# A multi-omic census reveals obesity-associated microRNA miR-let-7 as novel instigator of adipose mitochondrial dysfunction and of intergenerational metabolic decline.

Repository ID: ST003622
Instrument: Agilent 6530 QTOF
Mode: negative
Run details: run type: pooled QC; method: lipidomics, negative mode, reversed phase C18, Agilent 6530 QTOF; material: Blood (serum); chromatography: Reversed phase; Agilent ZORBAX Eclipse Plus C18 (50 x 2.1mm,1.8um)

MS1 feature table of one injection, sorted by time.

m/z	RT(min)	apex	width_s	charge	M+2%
171.103	3.74	1.3e3	18	-	-
325.188	3.75	1.2e3	33	-	-
425.308	3.76	3.1e3	5	1	-
1004.540	3.76	1.6e3	10	-	-
583.403	3.76	1.6e3	6	-	-
855.504	3.77	2.2e3	11	1	-
645.509	3.78	2.9e3	5	1	-
333.284	3.78	2.8e3	9	1	-
227.133	3.78	1.8e3	4	-	-
359.000	3.78	1.7e3	20	-	-
121.036	3.78	1.6e3	18	-	-
158.942	3.78	1.8e3	30	-	-
792.582	3.78	1.5e3	4	1	-
219.010	3.79	1.2e3	20	-	-
146.974	3.79	1.2e3	4	-	-
778.518	3.80	2.3e3	5	1	26
389.295	3.81	2.8e3	90	-	-
277.192	3.82	1.6e3	7	-	-
381.237	3.82	1.5e3	3	-	-
325.314	3.83	1.1e3	7	-	-
673.456	3.85	1.2e3	8	-	-
555.292	3.86	1.7e3	5	1	-
807.505	3.87	2.3e3	6	1	-
423.144	3.87	1.2e3	5	-	-
388.034	3.87	1.2e3	26	-	-
724.445	3.87	1.1e3	7	1	-
160.979	3.88	1.3e3	42	-	-
685.398	3.88	1.7e3	3	-	-
363.257	3.88	1.5e3	3	-	-
121.038	3.88	1.2e3	3	-	-
171.105	3.89	1.3e3	8	-	-
146.973	3.89	1.1e3	8	-	-
657.362	3.90	1.9e3	4	1	-
606.369	3.90	1.5e3	4	1	-
1429.822	3.90	1.1e3	3	-	-
714.505	3.91	2.6e3	5	1	-
865.507	3.91	1.1e3	7	1	-
233.033	3.92	2.1e3	48	-	-
374.997	3.92	1.8e3	52	-	-
762.510	3.92	1.7e3	6	-	-
